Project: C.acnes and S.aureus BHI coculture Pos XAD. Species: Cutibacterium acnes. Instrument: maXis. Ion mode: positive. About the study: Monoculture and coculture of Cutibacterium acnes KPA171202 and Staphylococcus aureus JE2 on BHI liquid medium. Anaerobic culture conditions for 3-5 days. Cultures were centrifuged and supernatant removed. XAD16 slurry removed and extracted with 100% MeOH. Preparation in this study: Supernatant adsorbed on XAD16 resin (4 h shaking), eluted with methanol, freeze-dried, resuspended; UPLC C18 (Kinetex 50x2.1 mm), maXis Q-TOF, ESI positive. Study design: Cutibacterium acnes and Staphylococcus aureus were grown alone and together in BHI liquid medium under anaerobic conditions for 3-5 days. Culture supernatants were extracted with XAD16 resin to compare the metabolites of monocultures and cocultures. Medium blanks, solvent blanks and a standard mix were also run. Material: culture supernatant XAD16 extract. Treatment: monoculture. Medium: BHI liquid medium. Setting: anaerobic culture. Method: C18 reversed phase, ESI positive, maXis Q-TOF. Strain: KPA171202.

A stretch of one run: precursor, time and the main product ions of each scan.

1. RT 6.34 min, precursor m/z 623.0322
m/z              intensità (%)
623.0314         100
540.0054         77
477.9878         37
558.0176         24
455.9857         18
475.9915         17
393.9710         17
541.0110         10
351.9566         9
415.9717         9
413.9746         9
177.1120         8
331.9515         8
133.0853         7
457.9828         5
244.1275         5
229.1546         5
373.9632         5

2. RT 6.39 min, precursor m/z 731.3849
m/z              intensità (%)
384.2103         100
245.1121         97
267.1321         47
406.1936         44
229.1521         40
583.3240         32
536.2711         30
437.2007         26
366.2020         24
215.1411         23
385.2132         22
244.1311         16
409.2082         15
440.2496         14
584.3318         14
344.1798         12
246.1177         12
263.1374         12

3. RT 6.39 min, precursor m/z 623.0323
m/z              intensità (%)
623.0298         100
540.0055         86
477.9875         37
558.0173         34
475.9934         21
455.9855         19
393.9682         17
541.0057         13
413.9785         13
415.9699         12
331.9565         8
351.9613         7
289.9419         6
229.1534         6
244.1285         6
290.9261         5
329.9547         4
353.9494         4

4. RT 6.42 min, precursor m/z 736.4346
m/z              intensità (%)
406.1937         100
407.1962         22
307.1249         12
408.1975         4
244.1290         3
229.1550         2

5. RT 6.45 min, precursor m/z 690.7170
m/z              intensità (%)
245.1133         100
229.1532         47
133.0853         33
583.3234         23
406.1930         18
177.1104         17
215.1386         14
638.3499         13
342.1829         12
455.2619         12
584.3298         11
230.1578         10
246.1173         10
244.1285         8
116.0711         8
326.2032         8
221.1379         8
639.3582         8

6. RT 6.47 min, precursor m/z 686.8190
m/z              intensità (%)
229.1542         100
215.1378         30
245.1124         29
440.2514         26
133.0849         25
244.1308         18
177.1117         17
230.1138         15
167.0809         14
212.1015         13
230.1594         12
116.0683         12
343.1938         11
534.2269         10
211.1450         10
583.3233         9
453.1640         9
411.1858         9

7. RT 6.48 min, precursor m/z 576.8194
m/z              intensità (%)
177.1110         100
133.0845         79
229.1514         79
191.1249         37
244.1295         35
344.1809         28
120.0803         27
227.1036         26
255.1104         25
245.1298         24
342.1792         24
116.0691         24
170.0601         23
229.1184         22
211.1390         20
221.1377         20
102.0701         18
199.1021         18

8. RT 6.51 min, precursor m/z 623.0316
m/z              intensità (%)
273.1332         100
540.0060         75
623.0308         73
301.1287         55
183.1477         51
211.1425         37
477.9892         32
558.0168         28
326.2072         25
475.9940         22
455.9872         19
393.9713         18
229.1553         15
415.9713         14
206.0555         13
413.9741         12
398.1816         12
331.9541         11

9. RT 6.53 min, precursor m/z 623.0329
m/z              intensità (%)
273.1337         100
623.0323         75
540.0044         72
301.1285         56
183.1480         55
211.1429         43
477.9885         28
558.0151         23
206.0548         19
475.9934         18
229.1544         17
398.1800         17
455.9845         16
393.9671         16
326.2082         14
415.9707         11
541.0083         11
413.9738         10

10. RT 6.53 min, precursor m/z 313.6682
m/z              intensità (%)
273.1334         100
206.0564         30
301.1265         20
274.1357         18
116.0699         12
178.0610         9
205.0682         5
183.1479         4
156.0994         4
302.1233         3
154.0890         3
269.1262         3
255.1244         2
267.1065         2
231.0893         2

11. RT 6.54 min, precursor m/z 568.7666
m/z              intensità (%)
186.1226         100
284.1224         61
397.2064         42
201.1236         38
312.1540         25
133.0854         24
177.1118         23
169.0957         20
214.1181         20
496.2742         18
369.2147         17
230.1140         15
285.1270         14
187.1268         14
229.1537         13
429.2331         12
141.1009         11
231.0991         9

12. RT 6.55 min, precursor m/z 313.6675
m/z              intensità (%)
273.1332         100
206.0556         32
301.1279         16
274.1375         13
178.0593         13
116.0698         10
302.1290         4
205.0739         3
275.1434         3
183.1508         3
207.0605         2
156.1017         2
217.0686         2
200.1654         2
231.0844         2

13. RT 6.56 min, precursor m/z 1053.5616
m/z              intensità (%)
583.3226         100
827.4313         35
584.3264         26
245.1131         24
455.2627         22
342.1808         18
828.4329         16
681.3959         16
324.1906         12
355.1592         11
568.3080         11
373.1674         10
472.2875         9
344.1803         9
314.1833         8
682.3966         8
229.1528         8
585.3300         7

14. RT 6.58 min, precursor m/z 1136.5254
m/z              intensità (%)
1136.5300        100
923.4117         96
924.4153         48
825.4406         45
496.2760         36
610.3137         30
397.2040         29
1038.5458        26
826.4398         23
284.1191         23
625.3181         20
709.3869         20
1039.5533        15
827.4322         14
925.4168         13
710.3961         12
229.1534         11
838.4375         11

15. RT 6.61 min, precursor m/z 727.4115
m/z              intensità (%)
229.1539         100
261.1339         74
289.1288         70
386.1808         24
183.1473         12
230.1553         11
211.1424         11
262.1390         10
439.2911         9
133.0852         8
290.1324         8
245.1145         7
244.1295         5
499.2669         5
215.1353         5
230.1151         4
177.1099         4
212.1466         4

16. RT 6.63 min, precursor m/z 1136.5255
m/z              intensità (%)
1136.5260        100
923.4142         94
825.4359         63
924.4119         49
397.2072         37
496.2762         32
709.3841         28
826.4375         27
1038.5470        25
284.1234         23
610.3175         22
625.3165         16
1039.5557        16
497.2372         11
640.2926         11
838.4313         10
527.2107         10
925.4249         10

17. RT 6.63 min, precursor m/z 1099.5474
m/z              intensità (%)
594.3232         100
365.2171         79
337.2224         44
595.3260         32
230.1120         21
366.2189         18
359.1585         13
596.3294         8
338.2255         8
506.2285         8
440.2469         7
252.1315         5
870.4411         5
660.3087         5
871.4415         4
360.1599         4
245.1113         4
183.1497         4

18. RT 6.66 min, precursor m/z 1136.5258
m/z              intensità (%)
1136.5247        100
923.4124         88
825.4342         49
924.4136         35
397.2072         31
1038.5465        26
496.2742         25
610.3179         23
709.3865         20
826.4399         18
284.1224         16
625.3210         15
1039.5509        13
925.4164         13
640.2924         10
838.4283         9
611.3228         9
497.2359         8

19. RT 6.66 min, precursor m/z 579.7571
m/z              intensità (%)
186.1226         100
133.0842         34
177.1089         22
284.1231         17
214.1176         17
397.2036         13
312.1529         11
187.1237         11
229.1539         11
141.1032         11
169.0958         10
201.1202         9
191.1272         8
496.2728         8
369.2117         7
173.1133         6
221.1309         5
147.1013         5

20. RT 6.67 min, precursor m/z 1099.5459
m/z              intensità (%)
594.3243         100
365.2171         68
337.2223         48
230.1123         27
595.3262         25
245.1116         16
344.1826         16
229.1518         15
359.1620         15
338.2258         15
583.3187         15
244.1283         14
440.2495         12
366.2188         11
326.2052         8
215.1372         8
594.2662         7
596.3347         6

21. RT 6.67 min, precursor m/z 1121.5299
m/z              intensità (%)
1121.5294        100
245.1128         60
344.1791         42
229.1530         37
781.4595         34
594.3309         28
583.3228         28
230.1133         23
595.3239         22
584.3270         20
455.2691         19
926.5079         19
326.2031         16
376.1846         15
337.2225         14
227.1032         14
342.1705         14
441.2555         12

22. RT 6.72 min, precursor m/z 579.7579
m/z              intensità (%)
186.1223         100
133.0857         34
177.1118         27
284.1237         23
214.1188         22
191.1276         13
141.1003         12
187.1269         12
169.0967         11
312.1493         10
397.2017         10
127.0845         10
201.1225         9
229.1499         8
101.0580         7
496.2789         6
211.0172         6
221.1375         6

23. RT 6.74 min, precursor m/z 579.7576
m/z              intensità (%)
186.1228         100
133.0854         38
177.1114         23
214.1180         20
284.1240         19
201.1231         15
141.1005         13
169.0957         13
187.1252         12
397.2076         10
229.1545         9
312.1531         7
147.1018         7
369.2182         7
129.0913         7
208.1051         7
221.1366         6
101.0607         6

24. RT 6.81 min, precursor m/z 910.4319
m/z              intensità (%)
910.4344         100
797.3490         9
229.1531         8
383.2280         6
384.2319         4
798.3449         3
649.3327         3
359.1603         3
405.2107         2
244.1279         2
428.2126         2
344.1837         2
245.1213         2
211.1426         2
230.1535         2
230.1157         2
341.1802         1
654.2944         1

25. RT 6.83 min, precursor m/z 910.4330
m/z              intensità (%)
910.4339         100
797.3516         8
229.1538         6
383.2305         6
244.1259         4
798.3521         3
215.1358         3
649.3328         3
405.2054         2
384.2297         2
230.1155         2
245.1236         2
227.1064         2
183.1462         2
344.1821         2
230.1555         2
211.1444         2
326.2067         1

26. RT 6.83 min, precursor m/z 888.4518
m/z              intensità (%)
383.2282         100
229.1532         58
359.1602         34
384.2334         20
286.1746         19
230.1555         9
506.2263         6
155.0810         6
337.2219         5
360.1619         5
344.1790         4
230.1152         4
274.0862         4
365.2188         4
183.1471         3
270.1440         3
507.2304         3
252.1331         3

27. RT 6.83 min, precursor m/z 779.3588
m/z              intensità (%)
779.3598         100
680.2901         32
229.1550         12
681.2902         11
244.1283         11
133.0839         10
177.1113         5
610.2836         3
634.2845         3
245.1134         3
511.2177         3
345.1819         3
230.1124         3
344.1797         3
406.1943         3
211.1416         3
366.1645         2
662.2787         2

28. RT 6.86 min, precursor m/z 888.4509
m/z              intensità (%)
229.1515         100
383.2259         92
359.1552         31
244.1290         28
274.0901         26
245.1161         25
230.1113         24
384.2289         20
155.0827         20
286.1758         18
133.0841         17
227.1006         16
344.1854         15
886.4766         14
201.1226         13
129.0886         12
215.1392         11
506.2290         11

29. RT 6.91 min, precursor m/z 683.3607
m/z              intensità (%)
230.1122         100
231.1147         11
355.1855         11
213.0846         9
327.1904         4
244.1242         3
133.0608         3
356.1879         3
229.1545         3
329.1794         3
177.1102         2
133.0853         2

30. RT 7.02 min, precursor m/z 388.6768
m/z              intensità (%)
203.1016         100
197.1275         83
136.0743         57
159.0769         30
225.1219         23
340.1490         14
185.0928         11
204.1012         9
294.1460         8
255.1707         7
137.0749         5
198.1306         5
207.1120         5
106.0499         5
187.0716         5
170.0580         5
366.1668         5
188.1428         4

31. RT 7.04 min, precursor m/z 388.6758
m/z              intensità (%)
203.1017         100
197.1270         70
136.0745         50
225.1217         19
159.0736         19
185.0918         13
204.1071         11
340.1495         9
198.1302         8
187.0716         7
141.0658         5
261.1238         5
294.1394         4
116.0710         4
255.1709         4
365.1800         4
233.1252         4
137.0774         3

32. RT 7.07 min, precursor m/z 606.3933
m/z              intensità (%)
133.0848         100
177.1105         68
229.1543         58
147.1015         47
280.1448         40
191.1264         36
336.1898         29
134.0891         23
251.1046         22
344.1789         21
215.1335         20
199.0947         20
347.1354         20
221.1409         19
348.1383         19
173.0946         19
319.1590         18
131.0684         17

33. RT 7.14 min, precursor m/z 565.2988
m/z              intensità (%)
230.1129         100
193.0965         82
226.1181         37
221.0920         35
468.2445         21
446.2019         19
339.2022         13
213.0859         13
231.1165         13
194.0992         10
133.0874         9
559.2897         9
177.1112         8
469.2495         8
198.1241         6
222.0951         6
147.0999         5
447.2040         4

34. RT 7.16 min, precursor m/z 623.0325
m/z              intensità (%)
623.0317         100
540.0063         95
477.9897         42
558.0164         29
393.9702         22
475.9946         19
455.9861         19
228.1324         16
415.9713         16
284.1235         14
331.9527         14
541.0081         12
413.9774         11
133.0854         10
229.1556         9
312.1557         7
353.9525         7
289.9451         6

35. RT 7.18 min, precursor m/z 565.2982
m/z              intensità (%)
230.1127         100
193.0965         85
221.0916         40
226.1178         38
468.2442         27
446.2020         17
231.1156         16
339.2004         14
213.0888         11
194.0990         10
559.2905         8
198.1216         7
227.1218         6
222.0928         6
133.0607         5
244.1322         5
447.2095         5
356.2136         4

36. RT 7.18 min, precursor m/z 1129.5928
m/z              intensità (%)
688.3308         100
801.4152         71
559.2873         50
446.2032         44
900.4861         40
689.3289         38
802.4138         32
901.4849         29
226.1190         23
221.0920         23
230.1122         21
560.2920         21
468.2425         20
229.1537         10
447.2067         10
690.3354         9
440.2469         8
215.1380         8

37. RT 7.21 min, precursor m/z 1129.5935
m/z              intensità (%)
688.3278         100
801.4094         80
900.4835         45
559.2896         44
689.3304         39
446.2019         37
245.1122         35
230.1142         31
802.4150         25
229.1568         24
344.1765         24
468.2490         22
901.4880         22
221.0942         21
360.1917         16
440.2420         15
447.2025         15
469.2452         14

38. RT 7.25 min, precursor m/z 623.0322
m/z              intensità (%)
623.0316         100
540.0057         96
477.9883         41
558.0153         34
228.1331         23
393.9714         20
475.9923         19
455.9869         18
415.9720         18
284.1227         15
541.0054         14
413.9789         13
331.9501         11
397.2082         11
201.1221         10
133.0856         9
351.9598         8
312.1524         8

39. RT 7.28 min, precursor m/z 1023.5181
m/z              intensità (%)
1023.5159        100
245.1132         9
229.1567         8
383.2268         7
910.4344         6
584.3251         4
911.4390         3
384.2332         3
583.3365         3
244.1232         3
827.4296         3
344.1830         3
326.2125         2
230.1120         2
342.1812         2
473.2430         2
217.1279         2
627.3505         2

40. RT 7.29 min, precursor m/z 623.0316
m/z              intensità (%)
540.0059         100
623.0331         93
477.9884         29
558.0150         27
393.9706         23
475.9915         21
228.1331         16
455.9897         15
413.9750         14
415.9696         12
621.4136         11
331.9536         10
284.1237         9
312.1562         9
541.0088         8
201.1225         7
478.9880         7
229.1572         6

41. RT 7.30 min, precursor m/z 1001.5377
m/z              intensità (%)
383.2278         100
229.1544         38
384.2303         20
627.3485         16
472.2421         12
286.1754         12
245.1258         8
217.1328         8
628.3550         6
230.1126         6
375.1873         6
399.2007         5
344.1808         5
337.2247         4
136.0725         4
473.2484         4
215.1374         4
998.4234         3

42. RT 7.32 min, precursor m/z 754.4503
m/z              intensità (%)
244.1278         100
315.2057         55
287.2113         31
412.2590         17
440.2497         13
245.1319         12
511.3283         12
174.1270         11
316.2070         9
169.1339         8
188.1424         7
147.0769         7
288.2143         7
229.1544         6
413.2617         5
512.3270         5
133.0860         4
197.1283         3

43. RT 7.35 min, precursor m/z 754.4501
m/z              intensità (%)
244.1284         100
315.2053         68
287.2105         30
412.2554         20
440.2498         17
245.1297         14
316.2089         14
511.3299         12
188.1427         12
473.2749         9
174.1293         8
288.2130         7
169.1305         7
227.0991         7
229.1558         6
344.1806         6
177.1125         5
183.1516         5

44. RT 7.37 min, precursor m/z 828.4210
m/z              intensità (%)
358.1650         100
475.2235         89
386.1595         73
711.3640         38
476.2229         27
211.1435         25
359.1659         22
712.3663         21
596.2984         21
503.2165         20
183.1495         19
387.1652         18
229.1546         18
326.2059         15
504.2227         12
597.2990         10
273.0758         10
439.2245         10

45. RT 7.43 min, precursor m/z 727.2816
m/z              intensità (%)
336.1486         100
247.0857         78
364.1424         55
337.1511         20
365.1463         18
229.1538         15
248.0884         14
219.0909         13
244.1287         8
133.0854         5
245.1065         5
366.1500         4
338.1570         4
183.1468         4
211.1451         4
245.1293         3
386.1277         3
453.1939         3

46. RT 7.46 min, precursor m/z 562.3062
m/z              intensità (%)
227.1015         100
245.1258         92
295.1635         75
344.1815         71
199.1056         69
229.1520         50
217.1329         43
358.2136         42
455.2614         38
392.2147         36
539.2935         32
375.2385         28
486.2729         26
229.1196         25
342.1822         22
296.1632         22
118.0873         21
326.1686         21

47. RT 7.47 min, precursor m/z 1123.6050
m/z              intensità (%)
539.2855         100
652.3705         86
344.1811         81
295.1643         52
392.2176         50
583.3228         49
472.2393         40
780.4290         38
511.2914         36
540.2891         35
653.3727         32
454.2309         17
455.2663         15
584.3245         15
781.4322         14
393.2216         14
345.1839         13
512.2966         13

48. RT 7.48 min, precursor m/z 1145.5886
m/z              intensità (%)
1145.5885        100
344.1864         6
244.1260         6
583.3239         5
653.3659         4
229.1502         3
360.1885         3
780.4293         3
584.3272         3
652.3611         2
326.1898         2
183.1469         2
539.2803         2
540.2964         2
296.1602         2
373.1746         2
440.2368         2
472.2414         2

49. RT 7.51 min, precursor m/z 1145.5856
m/z              intensità (%)
1145.5911        100
245.1139         16
344.1758         11
472.2388         10
583.3137         7
229.1539         7
440.2517         7
373.1636         5
828.4321         5
539.2838         5
326.2046         5
383.2308         5
511.2842         5
455.2319         5
274.0825         4
585.3286         4
1142.5764        4
827.4087         4

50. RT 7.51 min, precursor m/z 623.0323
m/z              intensità (%)
623.0302         100
540.0051         99
477.9898         41
558.0156         35
393.9674         22
455.9865         20
475.9979         18
415.9732         16
541.0082         15
413.9778         12
331.9538         11
457.9872         8
289.9433         6
351.9630         6
329.9589         6
478.9806         5
352.9443         5
373.9615         5

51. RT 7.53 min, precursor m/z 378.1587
m/z              intensità (%)
130.0643         100
347.1396         67
348.1433         17
346.1331         16
245.1071         9
131.0656         7
247.0839         7
103.0544         4
363.1455         2
218.0934         2

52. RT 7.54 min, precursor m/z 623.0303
m/z              intensità (%)
540.0065         100
623.0321         93
477.9864         41
558.0179         35
393.9691         19
475.9922         18
413.9737         17
455.9880         17
415.9740         13
541.0071         12
331.9531         11
351.9604         8
457.9796         8
559.0211         7
289.9458         6
437.1920         6
373.9621         5
245.9375         5

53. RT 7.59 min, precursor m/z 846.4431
m/z              intensità (%)
437.1935         100
119.0858         67
415.2101         50
135.0812         29
281.1372         27
416.2140         16
136.0816         9
282.1418         7
129.0528         6
120.0851         5
211.1430         4
229.1511         3
244.1248         3
438.1927         3
245.1096         3
326.2057         3
230.1083         3
417.2108         3

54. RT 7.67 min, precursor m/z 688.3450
m/z              intensità (%)
335.1490         100
211.1438         65
183.1488         55
363.1447         51
268.0701         24
229.1536         22
326.2104         21
336.1505         18
116.0713         10
364.1447         9
212.1478         9
460.1937         8
184.1480         6
245.1260         6
395.1400         5
365.1506         4
269.0772         4
199.1031         4

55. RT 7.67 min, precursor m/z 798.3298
m/z              intensità (%)
798.3293         100
459.1851         30
574.2111         18
229.1548         8
326.2087         7
245.1124         5
203.1046         5
711.2920         4
362.1330         4
575.2145         4
780.3182         4
528.2066         4
441.1732         4
412.1863         3
244.1299         3
213.1249         3
460.1809         3
388.1423         3

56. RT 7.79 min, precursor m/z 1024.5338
m/z              intensità (%)
539.2841         100
245.1114         91
392.2146         84
295.1650         81
652.3716         62
583.3265         54
511.2877         44
540.2908         33
653.3741         31
314.1817         30
780.4271         26
393.2220         25
455.2651         24
373.1715         24
296.1684         20
512.2946         17
355.1622         16
356.1509         15

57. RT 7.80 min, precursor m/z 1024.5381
m/z              intensità (%)
539.2849         100
295.1647         78
392.2174         62
583.3196         56
652.3718         54
245.1122         49
540.2912         31
511.2937         27
373.1688         22
584.3277         21
653.3710         19
314.1853         17
455.2632         16
355.1580         15
356.1411         14
393.2185         13
209.0948         11
780.4257         10

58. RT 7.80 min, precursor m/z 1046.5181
m/z              intensità (%)
1046.5210        100
344.1750         8
203.1025         7
583.3268         7
326.2070         6
229.1537         5
245.1130         5
530.2473         5
440.2457         5
244.1284         4
211.1492         4
230.1138         4
274.0919         4
540.2955         4
827.4464         4
584.3416         4
1044.4750        3
358.2052         3

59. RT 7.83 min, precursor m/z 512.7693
m/z              intensità (%)
245.1142         100
295.1682         38
217.1323         29
342.1799         22
246.1216         22
358.2109         21
392.2142         20
455.2639         18
130.0488         13
218.1303         12
253.1569         12
375.2327         11
472.2932         11
343.1805         11
278.1859         10
170.1148         9
116.0687         8
257.1390         8

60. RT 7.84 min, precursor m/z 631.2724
m/z              intensità (%)
229.0966         100
184.0747         22
230.0991         19
258.1062         17
229.1521         15
183.0893         14
241.0803         13
147.0743         11
255.1462         9
276.1171         9
120.0811         9
227.1035         7
188.0674         5
263.1384         5
183.1447         5
356.1560         5
211.1431         5
283.1374         5

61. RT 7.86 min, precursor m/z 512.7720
m/z              intensità (%)
245.1136         100
295.1624         25
455.2570         17
342.1825         15
217.1326         15
486.2669         13
314.1857         10
246.1203         10
392.2170         9
358.2108         8
296.1678         8
209.0962         8
355.1569         7
472.2938         7
199.1077         6
120.0805         6
195.1121         6
343.1854         5

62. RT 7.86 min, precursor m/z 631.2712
m/z              intensità (%)
229.0965         100
184.0749         23
258.1074         20
241.0840         14
230.0996         12
183.0896         8
147.0742         7
283.1458         6
328.1655         6
229.1551         6
223.0710         4
276.1143         4
231.1101         4
188.0677         3
259.1082         3
338.1541         3
257.0902         3
356.1555         3

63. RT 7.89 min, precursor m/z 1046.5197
m/z              intensità (%)
1046.5211        100
245.1147         3
229.1564         3
583.3258         2
344.1836         2
244.1270         2
211.1402         1
653.3670         1
653.2565         1
652.3723         1
849.4116         1
120.0849         1
295.1664         1
392.2174         1
917.4714         1
215.1386         1
539.2845         1
200.1379         1

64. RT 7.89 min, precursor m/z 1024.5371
m/z              intensità (%)
539.2853         100
392.2161         65
295.1641         64
652.3681         58
583.3230         49
245.1126         47
511.2896         37
540.2891         35
653.3691         22
393.2173         19
373.1719         18
314.1849         17
584.3256         17
780.4308         16
355.1602         14
455.2642         14
512.2937         13
296.1666         12

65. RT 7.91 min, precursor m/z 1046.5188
m/z              intensità (%)
1046.5209        100
245.1156         4
583.3167         4
229.1506         3
344.1806         3
849.4105         2
244.1252         2
215.1399         2
584.3386         2
850.4182         1
392.2116         1
917.4728         1
230.1142         1
274.0993         1
540.2836         1
263.1402         1
144.0866         1
827.4238         1

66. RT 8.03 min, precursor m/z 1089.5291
m/z              intensità (%)
376.1830         100
601.2675         96
454.1950         91
261.1240         87
714.3423         52
602.2672         37
715.3494         35
377.1912         30
344.1790         24
573.2731         24
233.1272         19
455.1947         15
426.1995         14
489.2760         13
974.4581         12
229.1563         12
456.1988         11
263.1299         11

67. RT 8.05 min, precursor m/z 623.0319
m/z              intensità (%)
623.0336         100
540.0057         94
477.9887         39
558.0154         30
393.9726         23
415.9701         18
475.9894         18
455.9895         18
541.0110         16
413.9788         13
351.9576         10
331.9553         10
457.9854         7
287.9470         7
274.9315         5
373.9603         5
289.9423         5
290.9240         5

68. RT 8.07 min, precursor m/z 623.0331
m/z              intensità (%)
540.0067         100
623.0293         86
477.9880         39
558.0181         36
475.9951         25
393.9704         23
455.9861         21
413.9736         17
415.9734         16
541.0117         13
331.9535         13
351.9582         9
289.9449         7
391.9701         7
457.9823         5
269.9344         5
353.9535         5
291.9332         5

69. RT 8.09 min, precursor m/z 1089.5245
m/z              intensità (%)
376.1870         100
261.1215         66
601.2591         64
714.3406         50
454.1923         47
233.1284         30
602.2657         25
377.1888         23
262.1246         22
715.3404         15
573.2700         15
245.1122         12
455.1926         11
374.2120         11
229.1516         10
583.3149         10
489.2743         10
211.1039         10

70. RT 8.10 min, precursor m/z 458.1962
m/z              intensità (%)
229.1544         100
230.1573         14
202.0511         11
130.0675         7
183.1449         6
272.1389         6
154.0482         6
120.0775         5
235.1041         4
116.0733         4
226.1332         4
184.0799         4
123.1171         4
207.1094         4
144.0812         4
199.1010         4
296.1098         4
148.1017         4

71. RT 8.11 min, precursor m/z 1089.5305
m/z              intensità (%)
376.1876         100
261.1224         91
601.2655         91
454.1902         48
714.3452         47
602.2664         33
377.1875         29
715.3527         29
262.1267         26
489.2726         17
343.1654         15
229.1489         15
344.1876         14
233.1228         14
455.1931         13
244.1302         12
326.2003         12
360.2002         11

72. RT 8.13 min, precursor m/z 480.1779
m/z              intensità (%)
367.0920         100
480.1775         48
270.0374         12
251.1375         11
227.0827         10
247.0924         10
368.0947         10
222.1568         6
323.1057         6
209.0528         6
248.1124         6
153.9986         6
208.1142         6
432.1581         6
165.0568         5
318.1743         5
335.2063         5
229.1523         5

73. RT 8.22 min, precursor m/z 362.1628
m/z              intensità (%)
130.0652         100
233.1058         48
360.1487         35
245.1074         20
232.0959         15
243.0911         13
131.0704         7
234.1125         7
261.0714         6
256.0978         6
234.0186         6
99.0451          5
218.0935         5
206.0928         5
213.0634         5
229.1255         5
268.0962         5
307.0854         4

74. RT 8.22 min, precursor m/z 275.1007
m/z              intensità (%)
184.0746         100
202.0870         44
156.0814         30
130.0634         22
159.0891         18
168.0801         13
185.0722         10
169.0870         9
144.0782         8
147.0425         8
216.1089         6
157.0819         6
97.0491          6
198.0497         5
183.0946         5
258.0774         5
157.1310         5
247.1170         5
